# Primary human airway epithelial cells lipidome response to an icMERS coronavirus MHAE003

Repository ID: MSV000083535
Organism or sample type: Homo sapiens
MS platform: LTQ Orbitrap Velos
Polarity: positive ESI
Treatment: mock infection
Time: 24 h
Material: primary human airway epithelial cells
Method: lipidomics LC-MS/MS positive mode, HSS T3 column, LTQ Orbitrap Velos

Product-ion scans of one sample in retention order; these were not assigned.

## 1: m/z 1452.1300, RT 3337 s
strong (>30%): 718.8418 734.8346
medium (5-30%): 748.8563 732.8348 917.9589 717.8635 735.8243 716.7773 1393.4938 719.7917

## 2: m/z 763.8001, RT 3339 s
strong (>30%): 184.0732
medium (5-30%): 623.4992 185.0766 164.0081 601.5195 146.9824 120.9662 186.0782 705.4792

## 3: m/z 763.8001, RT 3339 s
strong (>30%): 623.7224 721.6774 705.6787 579.7318
medium (5-30%): 184.1677 384.4457 746.9398
weak (<5%): 624.8556 722.8550

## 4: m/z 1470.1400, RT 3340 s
strong (>30%): 735.8196 734.8555
medium (5-30%): 736.7823 749.8518 748.8331 918.9346 917.9019
weak (<5%): 1410.4127

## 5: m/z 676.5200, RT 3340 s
strong (>30%): 365.4280 364.4203 366.4048 658.7206
medium (5-30%): 657.7766

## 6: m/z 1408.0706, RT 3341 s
strong (>30%): 734.8535
medium (5-30%): 811.0405 1334.6112 719.0189 735.9697 1062.4031 1320.4165 716.8761 1144.1476 704.8382

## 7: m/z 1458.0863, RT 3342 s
strong (>30%): 734.8942 721.9061 716.9064 742.9403 720.9813
medium (5-30%): 601.7837 784.9088 737.8803 720.0070 736.9608

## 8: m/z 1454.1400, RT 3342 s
strong (>30%): 719.7719 718.7860 735.7708 734.7842
medium (5-30%): 720.8171 736.7784 749.7632 733.8308 732.8146 748.7726

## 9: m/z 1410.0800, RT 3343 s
strong (>30%): 692.8813 859.9514 736.8677 735.7333 858.9270 718.7802 706.9568 734.7318
medium (5-30%): 777.8489 390.4288

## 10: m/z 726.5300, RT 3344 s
strong (>30%): 391.4572 390.4529 392.4476
medium (5-30%): 707.7954 708.7781 336.4131 335.4112 546.7577
weak (<5%): 564.7134

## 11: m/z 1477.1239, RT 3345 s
strong (>30%): 744.8378 734.8555
medium (5-30%): 735.8489 743.8686 742.8519 748.8882 758.8507 718.8829 917.9797
weak (<5%): 719.9070

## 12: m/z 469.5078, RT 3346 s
strong (>30%): 452.7156 382.7007
medium (5-30%): 439.7584 422.7288 202.9896 395.8900 461.0971 411.8118 371.3760 453.7870

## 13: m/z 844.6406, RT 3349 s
strong (>30%): 184.1271 659.9268
medium (5-30%): 658.8134 826.9924 603.7866

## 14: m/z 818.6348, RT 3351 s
strong (>30%): 633.7965
medium (5-30%): 760.8856 632.7903 631.8503 184.1214 801.0123

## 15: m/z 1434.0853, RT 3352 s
strong (>30%): 760.9478 718.8983 716.9380
medium (5-30%): 731.0021 736.0205 902.0078 716.2343 884.1079 762.0006
weak (<5%): 731.6935

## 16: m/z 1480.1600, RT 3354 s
strong (>30%): 719.8328 718.8593 761.8547 760.8909
medium (5-30%): 720.8336 775.9159 762.8312 745.8513 744.8666 944.9712

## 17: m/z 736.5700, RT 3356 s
strong (>30%): 184.0732
medium (5-30%): 185.0769 186.0776

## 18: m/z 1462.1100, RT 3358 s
strong (>30%): 884.8088 885.8171
medium (5-30%): 744.8439 718.7750 760.8013 762.8684 761.8311 732.8390 308.2124 758.7333

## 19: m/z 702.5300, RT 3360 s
strong (>30%): 391.4253 392.4364 390.4171 684.7529
medium (5-30%): 312.3421 683.7403

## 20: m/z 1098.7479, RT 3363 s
strong (>30%): 612.8132 936.8065
medium (5-30%): 774.7684 594.8291
weak (<5%): 1081.1660

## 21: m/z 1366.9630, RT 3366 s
strong (>30%): 760.8989 761.8161 810.6934 1101.3248 1307.2849 607.6219
medium (5-30%): 692.8059 1308.2701 1195.1965 1103.4879

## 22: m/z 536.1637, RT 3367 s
strong (>30%): 299.0617 281.0511 149.0449 415.0365
medium (5-30%): 344.9761 167.0554 359.0284 223.0635 221.0842 239.0948

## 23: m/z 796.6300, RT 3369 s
strong (>30%): 184.1815
medium (5-30%): 185.0795 186.1566
weak (<5%): 778.7778 616.9456

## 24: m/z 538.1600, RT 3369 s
strong (>30%): 301.0586 149.0448 299.0616 283.0480 281.0508 346.9741 300.0619 167.0553
medium (5-30%): 184.0732 151.0416

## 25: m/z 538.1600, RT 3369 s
strong (>30%): 521.2103 505.2938
medium (5-30%): 283.1990 281.1820
weak (<5%): 282.1708

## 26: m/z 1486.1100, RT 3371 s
strong (>30%): 760.9451 762.9629 761.9037 718.8843 786.9059 744.8517
medium (5-30%): 909.9221 758.9581 602.5139 479.7173

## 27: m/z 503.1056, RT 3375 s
strong (>30%): 149.0449 299.0617 344.9761 281.0510 167.0554
medium (5-30%): 359.0277 415.0366 221.0841 239.0950 326.9653

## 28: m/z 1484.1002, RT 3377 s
strong (>30%): 760.8956 761.8880
medium (5-30%): 784.8204 783.9709 553.7271 736.7365 769.7769 908.6792 742.9432 551.5096

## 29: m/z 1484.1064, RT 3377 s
strong (>30%): 760.8325
medium (5-30%): 783.9771 784.8702 763.8549 782.7651 721.9399 735.9235 1125.1807 749.0093 734.8032

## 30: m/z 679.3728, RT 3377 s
strong (>30%): 662.5325 322.1611 661.8687
medium (5-30%): 305.3682 660.9555 537.7859 623.5820

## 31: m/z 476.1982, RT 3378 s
strong (>30%): 225.0427 221.0840 149.0448 299.0617 239.0946 295.1028 167.0553 369.1214 281.0510
medium (5-30%): 313.1138

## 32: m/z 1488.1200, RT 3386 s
strong (>30%): 910.8624 884.8998 911.9939 885.9189
medium (5-30%): 786.9904 718.8437 788.9692 1470.7074 744.8245 787.8965

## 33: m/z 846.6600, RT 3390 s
strong (>30%): 184.1360 829.0022 661.8794
medium (5-30%): 185.2310 787.8850 761.8513 760.9576 786.9525 564.5118 788.9630

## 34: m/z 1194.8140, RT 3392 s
strong (>30%): 785.4556 841.5126 729.4755 731.6531 675.5616 897.7174
medium (5-30%): 897.1033 619.5091 953.7340 563.4912

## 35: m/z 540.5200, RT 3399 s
strong (>30%): 522.6652
medium (5-30%): 523.2929 521.7810

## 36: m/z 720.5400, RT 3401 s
strong (>30%): 184.0731
medium (5-30%): 579.5255 185.0769 186.0774
weak (<5%): 578.5193

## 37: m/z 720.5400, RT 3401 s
strong (>30%): 579.7425 578.7661
medium (5-30%): 184.1155 577.7372

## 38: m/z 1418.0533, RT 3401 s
strong (>30%): 577.7650 718.7743 700.8230
medium (5-30%): 941.0712
weak (<5%): 337.3629

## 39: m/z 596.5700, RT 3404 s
strong (>30%): 364.3927 123.0807 340.3209 105.1317 578.5851 481.4499 510.9521 164.8748 427.6865
medium (5-30%): 119.0122

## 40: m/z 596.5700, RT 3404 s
strong (>30%): 578.7564 538.7641 579.6980 520.7552
medium (5-30%): 440.7192 577.6782 523.9371 534.9536 271.7768 420.6954

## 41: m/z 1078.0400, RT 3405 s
strong (>30%): 592.9229 1060.0079 735.8199 1061.1089
medium (5-30%): 574.7330 501.5706 778.1599 917.0419 754.9648 1005.7153

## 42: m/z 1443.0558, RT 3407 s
strong (>30%): 577.7368 726.7783 718.6821
medium (5-30%): 390.4297 967.0823 578.7660 725.7855 719.7233 585.7499 724.7760

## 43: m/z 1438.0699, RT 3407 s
strong (>30%): 578.7136 577.7163 719.7545 579.7122 718.8134 720.7528
medium (5-30%): 718.0408

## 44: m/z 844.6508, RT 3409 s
strong (>30%): 786.8560 659.8021
medium (5-30%): 184.1310 658.7787 785.7411
weak (<5%): 657.9224

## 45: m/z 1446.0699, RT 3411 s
strong (>30%): 578.7192 577.7432 727.7777 719.7464 579.7021 726.7814 718.7421 728.7950 720.8498
medium (5-30%): 390.4213

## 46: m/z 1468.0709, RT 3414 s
strong (>30%): 750.7333 577.8364 718.7888
medium (5-30%): 390.4341 967.2014 768.8789 627.7599 601.7604 742.5439 726.7227

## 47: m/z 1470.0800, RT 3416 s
strong (>30%): 603.7325 744.7731 726.6942
medium (5-30%): 751.7882 752.8528 390.4130 993.1456 578.7784 750.8755 577.7958

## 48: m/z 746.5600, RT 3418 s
strong (>30%): 184.0732
medium (5-30%): 605.5408 185.0768 186.0775

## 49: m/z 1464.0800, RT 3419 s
strong (>30%): 604.7263 578.7180 745.7629 603.7219 577.7019 719.7679 605.7064 746.7650 744.9244 718.7618

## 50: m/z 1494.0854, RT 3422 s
strong (>30%): 750.7389 768.7103 627.7586 603.7072 744.7134 760.7916 390.3696 726.7902 734.7649
medium (5-30%): 733.8070

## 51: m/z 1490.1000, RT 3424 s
strong (>30%): 604.6986 745.7633 603.7116 744.6561 605.7019 746.7353

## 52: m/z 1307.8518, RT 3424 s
strong (>30%): 1017.0646
medium (5-30%): 786.8602 1016.3201 530.6073 675.8688 522.5353 1166.2555 1290.2593 768.8320 1210.3228

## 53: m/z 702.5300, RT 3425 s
strong (>30%): 338.2768 561.5237 337.2733 339.2792
medium (5-30%): 312.2605 184.0727 313.2644 365.2609 364.2598 311.2568

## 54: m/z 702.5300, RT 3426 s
strong (>30%): 561.6934 365.4172 364.4204 366.3952 684.7612
medium (5-30%): 391.4106 390.4353 338.3801 683.7671 392.4052

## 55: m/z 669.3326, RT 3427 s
strong (>30%): 652.3823
medium (5-30%): 340.1223 651.0790

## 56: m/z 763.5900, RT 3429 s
strong (>30%): 184.0955 185.0637
medium (5-30%): 186.1313
weak (<5%): 187.2027 603.7568

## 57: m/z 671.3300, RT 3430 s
strong (>30%): 654.4235
medium (5-30%): 342.1944 653.3291 340.2482 341.1621

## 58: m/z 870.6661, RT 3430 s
strong (>30%): 812.8875 184.2180 685.7355 852.9780
medium (5-30%): 811.8966 749.8588 614.7142 687.8694 629.8103 813.5999

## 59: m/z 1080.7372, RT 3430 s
strong (>30%): 1062.9940 576.7311
medium (5-30%): 918.9069 900.9702 594.7671 738.9459

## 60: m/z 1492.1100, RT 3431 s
strong (>30%): 605.7461 604.7318 746.7920 606.7724 747.8055 745.8046 603.7104
medium (5-30%): 748.7875 744.8448 607.8855
